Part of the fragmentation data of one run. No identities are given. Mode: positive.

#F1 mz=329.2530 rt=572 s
m/z (Th): 121.099 147.116 149.099 153.129 193.153 198.089 201.175 216.186 226.246 235.199 253.231 259.080 263.247 267.199 268.274 281.245 287.286 289.262 299.068 327.228 327.275 327.380
Relative intensity: 430 500 546 476 476 790 430 535 476 546 569 441 511 488 558 418 639 872 546 999 500 453

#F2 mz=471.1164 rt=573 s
m/z (Th): 116.052 128.144 161.126 172.115 173.119 174.118 189.021 215.091 232.134 245.114 268.023 268.078 270.024 288.031 301.012 395.169 407.323 408.464 425.336 426.347 469.302 469.407
Relative intensity: 122 107 66 495 83 62 66 62 69 75 82 61 60 105 63 85 81 60 63 66 999 120

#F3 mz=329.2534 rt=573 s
m/z (Th): 97.100 120.090 171.138 189.162 242.288 246.870 253.139 253.257 266.075 269.086 272.875 281.250 286.225 286.318 287.249 289.256 310.302 317.187 326.747 327.182 327.239 327.280
Relative intensity: 631 618 539 473 841 460 775 408 696 578 565 657 513 473 565 460 644 513 933 500 999 513

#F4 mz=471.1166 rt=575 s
m/z (Th): 116.053 121.975 128.143 145.080 163.069 172.117 174.108 207.139 220.103 222.153 268.020 286.038 289.124 308.231 325.206 396.162 398.172 468.475 468.539 469.298 469.463 469.479
Relative intensity: 460 199 326 203 159 865 185 188 177 221 163 424 225 170 174 167 174 214 308 999 185 235

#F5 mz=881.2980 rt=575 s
m/z (Th): 116.055 118.058 172.114 270.016 286.032 447.311 470.315 471.104 471.416 472.107 473.101 474.106 475.099 476.103 501.335
Relative intensity: 66 32 158 36 39 41 31 999 35 268 659 233 129 38 30

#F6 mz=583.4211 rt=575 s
m/z (Th): 118.840 145.104 164.117 183.032 184.891 205.046 215.035 215.161 226.954 257.083 282.278 403.114 403.178 413.142 419.331 447.317 449.370 469.297 509.378 565.125 581.375 581.407
Relative intensity: 494 571 549 472 571 626 648 461 483 505 461 494 538 527 494 472 483 801 527 472 999 713

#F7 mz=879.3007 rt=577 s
m/z (Th): 172.114 174.113 178.107 226.951 268.857 270.026 290.034 301.071 339.165 373.198 418.333 444.310 468.564 471.045 471.102 471.437 472.107 473.102 474.104 474.379 475.098 551.965
Relative intensity: 107 58 58 73 58 125 59 58 55 60 63 79 56 76 999 62 229 664 115 61 105 58

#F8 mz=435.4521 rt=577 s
m/z (Th): 117.068 129.988 135.078 139.108 149.053 193.158 194.097 232.992 239.220 266.270 267.249 281.265 349.237 359.124 375.388 392.239 416.250 432.283 433.203 433.298 433.336 433.747
Relative intensity: 491 465 719 403 491 403 438 526 403 473 438 394 438 438 500 403 684 596 394 999 631 473

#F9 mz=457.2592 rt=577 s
m/z (Th): 158.017 171.003 203.104 225.235 230.125 233.183 261.152 291.238 307.233 321.036 329.252 369.234 381.361 401.338 417.307 418.314 419.330 432.729 439.380 454.287 455.267 455.300
Relative intensity: 84 120 96 101 111 103 103 99 129 101 90 101 107 124 999 360 154 86 116 101 328 163

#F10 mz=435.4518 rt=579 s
m/z (Th): 131.081 165.018 214.248 217.126 235.126 239.219 244.003 252.875 263.166 267.259 278.284 301.177 306.239 306.270 320.863 321.125 342.249 396.299 402.211 433.118 433.157 433.384
Relative intensity: 459 520 479 398 479 520 418 418 489 999 418 449 439 551 459 398 428 439 408 418 439 459

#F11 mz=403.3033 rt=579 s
m/z (Th): 108.082 151.112 163.107 181.072 218.097 229.082 233.956 241.869 283.265 291.890 307.309 323.153 331.177 342.142 359.143 363.287 400.911 401.214 401.302
Relative intensity: 500 685 699 599 571 642 699 528 671 671 642 642 571 557 599 557 557 656 999

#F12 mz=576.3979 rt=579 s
m/z (Th): 140.081 143.052 183.104 221.131 226.949 246.155 275.170 276.203 277.206 294.950 379.058 440.303 441.304 528.476 565.408 565.876 565.909 573.343 573.427 573.845 573.903 574.402
Relative intensity: 355 407 341 333 674 333 341 378 400 474 341 400 385 415 385 370 363 496 533 452 999 348

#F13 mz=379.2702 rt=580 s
m/z (Th): 95.089 123.122 132.085 155.065 155.109 158.973 163.145 164.069 168.037 183.160 226.945 231.988 264.843 295.180 307.275 309.129 318.293 337.264 344.265 359.155 365.292 376.263
Relative intensity: 269 301 416 352 346 301 275 358 269 346 339 301 320 269 999 294 391 294 294 327 352 333

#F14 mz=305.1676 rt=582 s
m/z (Th): 109.100 117.068 129.098 155.108 166.147 177.163 179.182 184.880 187.152 191.142 223.177 225.197 233.254 238.905 243.201 245.163 246.224 261.223 263.134 288.083 300.995 303.227
Relative intensity: 892 653 933 613 546 706 559 559 733 706 613 600 559 573 520 866 613 506 559 653 546 999

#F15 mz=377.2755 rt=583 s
m/z (Th): 113.090 121.106 146.064 149.025 159.120 167.032 193.129 222.237 226.960 235.200 238.903 245.233 260.280 269.067 280.156 303.028 317.243 318.248 374.284 375.204 375.254 375.293
Relative intensity: 152 159 149 578 198 227 163 167 188 170 145 252 220 174 167 177 999 354 145 159 397 372

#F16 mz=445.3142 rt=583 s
m/z (Th): 107.084 134.107 137.136 161.099 167.989 219.139 226.954 244.078 245.229 256.226 309.074 317.291 324.167 358.319 359.261 365.276 366.284 377.259 403.296 442.322 443.305 443.469
Relative intensity: 401 319 333 326 326 319 537 312 367 381 312 312 408 326 340 999 401 347 374 312 924 319

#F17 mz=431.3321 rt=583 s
m/z (Th): 141.049 158.966 184.888 193.167 218.910 226.952 227.079 239.227 265.204 267.252 296.878 305.251 311.285 364.292 365.280 373.187 395.328 413.320 417.086 428.355 429.166 429.305
Relative intensity: 251 220 256 356 261 999 241 429 230 309 272 293 387 246 371 298 230 230 282 241 335 664

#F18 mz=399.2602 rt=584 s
m/z (Th): 96.044 103.055 129.983 138.141 156.131 189.017 233.230 283.262 287.132 293.307 301.138 302.147 305.145 321.292 324.314 329.244 336.329 339.279 359.288 375.281 396.325 397.261
Relative intensity: 480 374 461 384 403 403 451 384 509 634 999 538 461 538 403 384 403 586 653 403 855 394

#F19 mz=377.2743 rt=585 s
m/z (Th): 107.092 134.036 136.094 139.043 147.124 149.024 150.026 156.143 158.962 165.128 175.958 187.004 208.177 243.951 263.232 317.246 318.254 323.111 352.289 375.182 375.240 375.282
Relative intensity: 81 121 77 93 120 162 147 102 77 87 91 108 104 102 75 999 189 98 91 81 89 264

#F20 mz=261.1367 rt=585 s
m/z (Th): 121.102 155.031 161.137 177.169 205.046 208.151 244.016 245.229 246.118 259.074 259.152 259.276
Relative intensity: 999 478 595 414 414 691 393 872 372 436 340 627

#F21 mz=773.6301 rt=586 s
m/z (Th): 122.095 158.962 226.949 347.165 363.249 363.288 364.279 365.130 365.285 377.186 395.260 431.323 432.328 433.330 449.342 453.302 454.318 618.869 634.868 706.625 752.826 771.482
Relative intensity: 48 48 63 49 43 327 98 67 64 49 49 999 371 82 51 92 61 45 50 44 47 128

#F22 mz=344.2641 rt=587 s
m/z (Th): 127.145 133.079 175.027 185.150 193.133 197.138 203.016 239.133 240.229 264.245 281.252 286.043 306.086 316.227 323.232 327.212 342.197 342.270
Relative intensity: 565 637 608 521 999 536 521 637 536 536 536 637 550 579 550 463 521 724

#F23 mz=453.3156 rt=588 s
m/z (Th): 109.098 125.073 130.162 137.107 164.112 168.184 170.029 192.937 237.192 323.232 334.338 371.317 385.173 385.203 409.343 410.345 413.238 415.206 415.310 436.420 451.214 451.265
Relative intensity: 144 164 150 125 122 125 139 136 136 205 161 136 128 139 999 242 175 139 172 125 125 269

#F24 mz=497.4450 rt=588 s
m/z (Th): 135.000 192.117 195.171 221.939 226.952 233.117 237.980 265.258 266.133 299.946 314.747 371.298 391.322 406.227 417.316 453.305 454.306 461.452 494.564 495.297 495.447 495.558
Relative intensity: 142 142 167 159 351 145 136 139 145 156 153 136 134 134 264 999 312 225 462 262 150 181

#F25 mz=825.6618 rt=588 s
m/z (Th): 150.097 172.079 228.105 329.124 333.302 371.378 397.216 409.343 413.257 413.313 415.286 415.303 415.315 417.306 419.321 421.243 431.325 432.326 433.341 453.310 525.328 557.273
Relative intensity: 74 82 73 76 73 74 82 121 82 108 125 85 141 287 80 93 999 200 114 167 76 76

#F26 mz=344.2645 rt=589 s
m/z (Th): 123.115 133.086 159.122 181.109 202.054 224.177 238.970 241.118 269.252 273.055 289.178 301.914 303.246 312.844 319.089 321.257 324.277 326.272 327.189 342.213 342.268 342.378
Relative intensity: 572 505 561 584 572 460 595 482 449 527 449 505 516 449 527 640 438 471 438 707 999 516

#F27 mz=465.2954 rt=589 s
m/z (Th): 94.072 124.091 129.990 130.081 184.891 242.293 329.249 360.317 400.231 413.315 421.734 422.343 424.295 429.310 430.310 430.753 431.301 448.324 461.093 462.379 463.290 463.769
Relative intensity: 97 115 85 81 81 95 127 95 110 104 95 95 97 999 503 91 87 83 93 123 187 125

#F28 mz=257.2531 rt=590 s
m/z (Th): 97.063 101.064 103.077 111.082 111.121 117.092 129.093 135.117 157.069 160.143 167.144 175.125 184.129 185.153 191.175 219.210 229.004 229.217 230.222 237.196 239.121 247.226
Relative intensity: 34 37 49 34 40 37 36 36 37 38 41 32 47 35 48 32 34 999 101 31 38 182

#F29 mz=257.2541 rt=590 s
m/z (Th): 70.059 103.077 104.079 109.100 111.081 131.104 139.003 145.123 156.093 159.133 167.141 191.176 195.130 203.068 209.071 210.191 211.210 213.219 229.217 230.219 240.264 247.226
Relative intensity: 40 49 39 39 37 60 37 42 56 68 44 71 46 39 37 37 41 37 999 239 41 226

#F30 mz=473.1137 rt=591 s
m/z (Th): 116.050 117.055 172.116 173.122 175.078 200.958 237.907 239.192 293.293 431.324 431.421 432.242 432.326 432.494 433.330 434.343 438.347 471.109 471.216 471.320
Relative intensity: 54 35 128 33 38 31 31 33 31 999 34 31 323 38 84 44 34 262 41 57

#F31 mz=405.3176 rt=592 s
m/z (Th): 95.086 97.035 105.973 108.093 125.075 135.007 135.125 137.093 138.134 158.130 167.095 225.173 241.759 276.274 279.274 292.303 305.283 317.287 335.306 335.362 384.220 391.343
Relative intensity: 212 138 215 135 145 138 148 145 251 154 151 154 141 135 154 151 174 151 999 138 141 180

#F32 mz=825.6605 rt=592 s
m/z (Th): 314.133 379.330 389.267 393.239 412.273 413.271 414.270 416.192 417.309 418.316 419.316 421.243 421.297 431.325 431.791 432.326 433.329 447.355 453.308 456.857 823.584
Relative intensity: 31 35 30 34 30 87 37 45 321 64 36 49 43 999 34 226 62 35 54 34 50

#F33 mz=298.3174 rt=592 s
m/z (Th): 121.106 153.127 159.143 162.017 179.982 182.893 184.891 186.183 189.162 217.039 228.201 229.216 229.767 230.222 235.105 247.243 251.197 257.246 258.248 265.777 289.175
Relative intensity: 512 421 454 372 405 430 297 289 405 372 405 636 306 388 363 289 999 578 520 421 380

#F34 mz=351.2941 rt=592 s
m/z (Th): 127.056 145.101 159.118 160.131 177.158 197.197 216.918 218.118 218.162 245.161 257.239 273.250 281.900 282.081 291.151 323.283 341.253 347.711 348.290 349.183 349.303 351.291
Relative intensity: 77 109 88 82 86 71 84 105 75 118 81 92 112 75 73 81 77 73 73 999 73 238

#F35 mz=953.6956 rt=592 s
m/z (Th): 123.043 226.949 301.192 317.227 327.118 333.154 336.306 406.332 431.329 439.355 453.312 454.303 491.142 525.390 541.367 543.370 546.331 546.375 547.345 551.352 639.373 951.567
Relative intensity: 326 999 319 319 313 401 381 333 911 306 530 401 401 313 482 659 482 639 870 523 523 510

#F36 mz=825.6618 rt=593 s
m/z (Th): 414.269 417.309 418.314 419.320 431.325 432.329 433.332
Relative intensity: 47 367 110 63 999 278 67

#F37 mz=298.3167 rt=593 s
m/z (Th): 115.971 128.965 144.089 155.113 169.009 189.159 195.121 205.088 211.147 226.222 247.227 251.193 257.245 258.253 269.040
Relative intensity: 999 703 740 759 666 870 648 722 796 703 796 925 500 537 777

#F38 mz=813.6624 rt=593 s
m/z (Th): 232.886 335.305 401.303 402.293 405.310 406.309 409.344 410.346 410.474 417.312 431.322 431.378 432.326 433.327 453.307
Relative intensity: 31 416 61 35 242 85 999 184 112 37 598 51 215 78 77

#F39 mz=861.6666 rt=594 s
m/z (Th): 335.303 336.302 337.319 409.344 410.348 431.323 432.242 432.325 441.332 442.338 443.339 451.263 451.314 453.308 454.314 454.401 455.280 455.322 456.283 657.264 859.536 859.659
Relative intensity: 169 65 88 324 179 546 51 184 335 66 59 55 66 999 324 177 240 149 135 60 123 58

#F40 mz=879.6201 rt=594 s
m/z (Th): 116.052 172.116 268.032 288.029 289.029 354.221 356.216 431.327 432.332 469.288 470.297 470.361 471.109 471.264 472.112 472.264 473.100 473.269 474.104 474.260 475.351 675.355
Relative intensity: 212 317 115 126 117 198 173 267 120 315 297 164 999 565 192 205 863 259 186 123 148 123

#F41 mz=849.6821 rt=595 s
m/z (Th): 111.115 226.950 345.197 349.007 409.348 431.174 431.325 432.328 433.330 435.038 441.328 442.266 442.300 442.338 443.296 453.312 801.449 847.548 849.677
Relative intensity: 31 35 30 34 45 38 999 330 52 31 267 36 75 35 38 51 35 34 66

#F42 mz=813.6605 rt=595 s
m/z (Th): 163.052 265.158 293.301 307.310 335.304 392.309 401.299 402.306 403.259 403.299 405.306 406.314 408.305 409.343 410.346 410.473 417.303 431.323 432.325 454.301 608.855 813.655
Relative intensity: 61 36 39 50 515 41 38 38 54 42 169 133 41 999 144 125 58 935 254 42 42 55

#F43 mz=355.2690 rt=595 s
m/z (Th): 133.089 195.119 205.069 210.105 218.868 231.132 232.149 313.225 326.205 331.297 332.313 352.932 353.186 353.253 353.351
Relative intensity: 625 594 547 702 625 671 702 562 671 578 874 609 843 999 562

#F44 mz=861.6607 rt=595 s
m/z (Th): 225.078 225.129 226.951 409.347 431.326 432.327 441.337 442.332 451.263 452.275 453.257 453.305 454.314 454.384 455.281 455.304 455.355 455.399 456.281 466.527 589.274 859.537
Relative intensity: 88 83 117 145 405 222 209 86 113 121 84 999 290 188 182 239 118 114 215 133 120 243

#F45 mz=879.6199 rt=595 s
m/z (Th): 128.148 149.007 172.117 268.029 356.224 395.150 431.325 432.329 441.329 453.310 467.328 467.534 469.296 470.295 471.105 471.264 472.109 472.262 473.105 473.270 474.102 515.280
Relative intensity: 133 83 303 110 109 89 101 98 147 263 92 117 201 106 999 836 232 145 657 256 129 89

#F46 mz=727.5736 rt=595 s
m/z (Th): 151.113 215.065 217.036 226.950 243.140 245.120 265.113 279.182 294.941 305.162 317.200 319.181 319.226 320.233 321.242 339.199 431.326 432.335 472.341 589.282 663.312 686.481
Relative intensity: 93 86 89 131 83 86 84 86 86 81 94 120 999 167 163 83 418 199 86 106 84 88

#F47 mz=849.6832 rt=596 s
m/z (Th): 161.061 204.082 210.128 252.125 259.180 283.195 295.294 362.948 393.266 429.298 431.326 432.284 432.327 441.293 441.334 442.314 453.309 484.346 539.794 684.440 847.574 849.687
Relative intensity: 138 98 93 93 108 106 93 189 104 97 999 95 305 290 132 140 138 100 98 95 114 119

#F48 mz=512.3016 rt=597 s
m/z (Th): 159.020 226.061 288.138 290.282 298.148 303.271 310.160 352.206 354.222 355.222 356.222 357.220 372.241 431.329 441.341 471.267 472.111 472.272 473.261 474.265 510.329 510.561
Relative intensity: 56 50 51 93 73 48 52 134 409 64 113 88 53 72 49 999 53 220 521 93 62 52

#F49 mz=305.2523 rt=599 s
m/z (Th): 82.999 135.116 146.885 172.119 200.860 250.907 261.221 262.094 303.101 303.128 303.196 303.240
Relative intensity: 734 617 705 602 543 573 720 558 543 793 999 882

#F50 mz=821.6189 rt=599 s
m/z (Th): 127.054 155.999 158.066 189.014 210.088 220.798 254.199 301.136 301.196 409.339 413.267 414.272 417.241 431.325 432.329 433.332 434.355 467.352 482.199 517.148 727.328 817.523
Relative intensity: 70 60 65 54 64 55 54 59 59 60 800 321 54 999 438 185 72 105 60 55 66 94

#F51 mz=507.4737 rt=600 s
m/z (Th): 115.025 140.035 143.058 146.004 232.978 241.274 291.213 307.311 311.251 338.189 339.271 340.283 354.214 381.240 443.906 467.355 469.358 471.115 471.271 492.463 505.350 505.481
Relative intensity: 349 378 999 370 405 343 370 321 315 335 559 356 378 356 343 657 335 412 573 363 489 321

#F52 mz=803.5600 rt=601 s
m/z (Th): 111.052 121.100 171.014 189.015 221.899 226.956 291.905 301.142 302.145 413.267 413.334 414.269 415.266 447.318 800.518
Relative intensity: 34 31 32 43 32 36 34 147 67 999 74 306 50 38 31

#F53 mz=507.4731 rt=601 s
m/z (Th): 115.027 143.057 184.894 226.954 233.112 271.156 298.980 311.244 316.201 321.048 322.207 324.042 339.283 374.954 437.927 442.159 456.275 463.325 464.321 467.359 492.555 505.325
Relative intensity: 302 999 341 242 257 267 237 505 223 232 237 232 450 227 223 232 223 237 223 564 237 559

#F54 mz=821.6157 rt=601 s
m/z (Th): 137.098 158.963 226.957 233.118 243.097 265.959 301.155 413.268 414.274 415.274 429.240 430.920 431.323 432.328 437.349 458.816 481.330 547.363 548.327 586.488 788.553 819.569
Relative intensity: 111 101 109 91 91 135 101 415 188 107 279 97 999 315 111 93 107 103 93 103 140 95

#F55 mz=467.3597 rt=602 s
m/z (Th): 173.059 177.084 216.192 231.144 251.203 265.961 329.245 333.201 347.169 351.229 364.175 398.315 413.230 424.070 425.299 432.274 447.844 451.408 464.296 464.714 465.229 465.284
Relative intensity: 103 73 77 75 81 96 111 98 90 94 73 81 90 79 85 77 96 83 109 75 77 999

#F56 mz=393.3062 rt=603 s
m/z (Th): 113.133 149.023 150.026 151.025 167.036 168.035
Relative intensity: 31 999 134 31 247 38

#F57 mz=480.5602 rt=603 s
m/z (Th): 111.058 130.967 137.063 144.075 161.020 171.169 219.775 221.163 227.108 257.057 283.200 301.132 301.253 304.310 313.154 343.255 387.753 409.449 413.264 413.707 414.267 441.313
Relative intensity: 64 48 46 76 59 51 52 52 45 60 47 87 47 54 60 52 47 47 999 65 190 66

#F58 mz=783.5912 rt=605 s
m/z (Th): 301.140 302.142 393.297 394.300 395.306 397.285 413.267 414.270
Relative intensity: 52 32 999 166 57 35 426 74

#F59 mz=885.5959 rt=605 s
m/z (Th): 413.266 414.269 495.300 496.303 497.308
Relative intensity: 339 100 999 302 63

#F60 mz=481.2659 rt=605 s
m/z (Th): 109.094 149.024 171.081 189.012 208.105 277.167 315.228 413.266 413.337 414.228 414.267 415.250 415.278 416.281 416.314 417.289 421.215 425.271 436.337 445.339 448.329 481.262
Relative intensity: 38 85 46 41 35 45 36 999 37 51 396 36 66 36 44 51 40 44 40 38 45 61

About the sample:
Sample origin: Cyanobacteria
Mass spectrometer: maXis
Preparation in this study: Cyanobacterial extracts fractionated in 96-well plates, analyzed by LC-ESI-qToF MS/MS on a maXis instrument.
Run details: method: LC-ESI-qToF MS/MS, maXis
Data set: Cyanobacteria
